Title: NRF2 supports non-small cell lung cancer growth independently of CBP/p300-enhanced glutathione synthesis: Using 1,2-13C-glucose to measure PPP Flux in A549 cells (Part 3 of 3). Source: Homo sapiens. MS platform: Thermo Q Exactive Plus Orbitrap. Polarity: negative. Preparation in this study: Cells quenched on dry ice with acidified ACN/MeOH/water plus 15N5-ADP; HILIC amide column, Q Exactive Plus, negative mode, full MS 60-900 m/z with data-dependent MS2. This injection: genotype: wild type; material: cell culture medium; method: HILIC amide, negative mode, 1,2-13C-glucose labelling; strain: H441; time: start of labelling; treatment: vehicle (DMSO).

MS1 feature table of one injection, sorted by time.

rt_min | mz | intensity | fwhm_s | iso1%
2.20 | 362.980 | 1.0e5 | 3 | -
2.20 | 154.868 | 1.0e5 | 8 | -
2.20 | 242.103 | 1.0e5 | 2 | -
2.20 | 138.030 | 8.6e4 | 3 | -
2.20 | 186.076 | 8.3e4 | 5 | -
2.20 | 251.114 | 8.2e4 | 4 | -
2.20 | 239.912 | 8.0e4 | 3 | -
2.20 | 343.062 | 7.9e4 | 2 | -
2.21 | 119.946 | 5.8e5 | 8 | -
2.21 | 192.911 | 4.2e5 | 2 | -
2.21 | 192.033 | 3.4e5 | 5 | -
2.21 | 398.104 | 3.3e5 | 3 | 26
2.21 | 121.943 | 2.5e5 | 3 | -
2.21 | 136.897 | 2.3e5 | 2 | -
2.21 | 187.046 | 1.9e5 | 3 | -
2.21 | 125.899 | 1.8e5 | 3 | -
2.21 | 126.904 | 1.7e5 | 37 | -
2.21 | 124.000 | 1.6e5 | 2 | -
2.21 | 259.050 | 1.5e5 | 2 | -
2.21 | 137.985 | 1.5e5 | 3 | -
2.21 | 171.888 | 1.2e5 | 10 | -
2.21 | 229.066 | 1.2e5 | 2 | -
2.21 | 329.153 | 8.8e4 | 3 | -
2.21 | 137.023 | 8.2e4 | 8 | -
2.21 | 265.148 | 8.0e4 | 5 | -
2.21 | 201.076 | 7.9e4 | 2 | -
2.21 | 258.046 | 1.3e5 | 10 | -
2.21 | 357.239 | 1.0e5 | 2 | -
2.21 | 277.007 | 9.7e4 | 2 | -
2.21 | 309.171 | 8.3e4 | 4 | -
2.22 | 114.935 | 5.0e5 | 22 | -
2.22 | 191.049 | 4.5e5 | 2 | -
2.22 | 116.933 | 2.7e5 | 3 | -
2.22 | 213.879 | 2.2e5 | 2 | -
2.22 | 122.974 | 1.8e5 | 2 | -
2.22 | 294.982 | 9.7e4 | 11 | -
2.22 | 173.045 | 9.5e4 | 5 | -
2.22 | 116.971 | 1.7e5 | 1 | -
2.22 | 255.822 | 9.9e4 | 4 | -
2.22 | 216.853 | 1.2e5 | 3 | -
2.22 | 257.819 | 1.2e5 | 2 | -
2.22 | 158.870 | 8.4e4 | 3 | -
2.23 | 129.018 | 1.1e5 | 6 | -
2.23 | 225.926 | 8.1e4 | 2 | -
2.23 | 83.024 | 3.9e5 | 57 | -
2.23 | 161.913 | 2.9e5 | 7 | -
2.23 | 237.952 | 1.5e5 | 3 | -
2.24 | 249.099 | 4.6e5 | 6 | -
2.24 | 268.094 | 8.2e4 | 12 | -
2.24 | 262.988 | 8.2e4 | 7 | -
2.25 | 117.927 | 9.4e5 | 8 | -
2.26 | 60.019 | 1.8e5 | 3 | -
2.26 | 140.985 | 3.4e5 | 11 | -
2.28 | 392.846 | 1.2e5 | 7 | -
2.28 | 194.855 | 8.9e4 | 5 | -
2.29 | 337.906 | 5.0e5 | 47 | -
2.29 | 243.160 | 1.7e5 | 6 | -
2.29 | 351.221 | 9.4e4 | 15 | -
2.29 | 248.998 | 9.0e4 | 10 | -
2.29 | 390.847 | 9.7e4 | 8 | -
2.30 | 112.985 | 4.6e5 | 2 | -
2.30 | 116.971 | 9.7e4 | 2 | -
2.30 | 134.046 | 2.3e5 | 3 | -
2.31 | 248.846 | 4.4e5 | 6 | -
2.31 | 125.899 | 9.9e4 | 3 | -
2.32 | 381.881 | 2.7e5 | 18 | -
2.32 | 116.933 | 2.3e5 | 2 | -
2.32 | 306.058 | 1.5e5 | 6 | -
2.32 | 223.019 | 1.2e5 | 11 | -
2.33 | 135.030 | 1.9e5 | 6 | -
2.33 | 248.948 | 8.5e4 | 6 | -
2.34 | 339.904 | 2.0e5 | 42 | -
2.34 | 109.039 | 1.5e5 | 12 | -
2.34 | 279.039 | 1.4e5 | 5 | -
2.34 | 242.176 | 1.0e5 | 3 | -
2.34 | 249.100 | 4.2e5 | 4 | -
2.34 | 116.971 | 1.3e5 | 3 | -
2.35 | 383.881 | 2.5e5 | 23 | -
2.35 | 116.933 | 2.4e5 | 3 | -
2.35 | 62.003 | 1.3e5 | 4 | -
2.35 | 82.040 | 9.9e4 | 12 | -
2.35 | 309.280 | 8.0e4 | 7 | -
2.35 | 132.922 | 2.0e5 | 19 | -
2.35 | 248.998 | 8.6e4 | 3 | -
2.36 | 159.914 | 9.4e4 | 13 | -
2.37 | 61.020 | 1.5e5 | 2 | -
2.38 | 91.029 | 7.2e5 | 67 | -
2.38 | 248.846 | 4.0e5 | 6 | -
2.38 | 112.050 | 4.6e5 | 5 | -
2.38 | 140.985 | 3.2e5 | 3 | -
2.39 | 125.899 | 1.2e5 | 4 | -
2.39 | 61.019 | 1.5e5 | 5 | -
2.39 | 95.980 | 9.3e4 | 3 | -
2.40 | 116.933 | 2.0e5 | 3 | -
2.41 | 200.998 | 8.4e4 | 9 | -
2.42 | 127.050 | 8.1e4 | 23 | -
2.42 | 216.981 | 3.1e5 | 3 | -
2.42 | 253.074 | 9.9e4 | 19 | -
2.42 | 115.039 | 5.7e5 | 3 | 9
2.42 | 125.899 | 1.1e5 | 3 | -
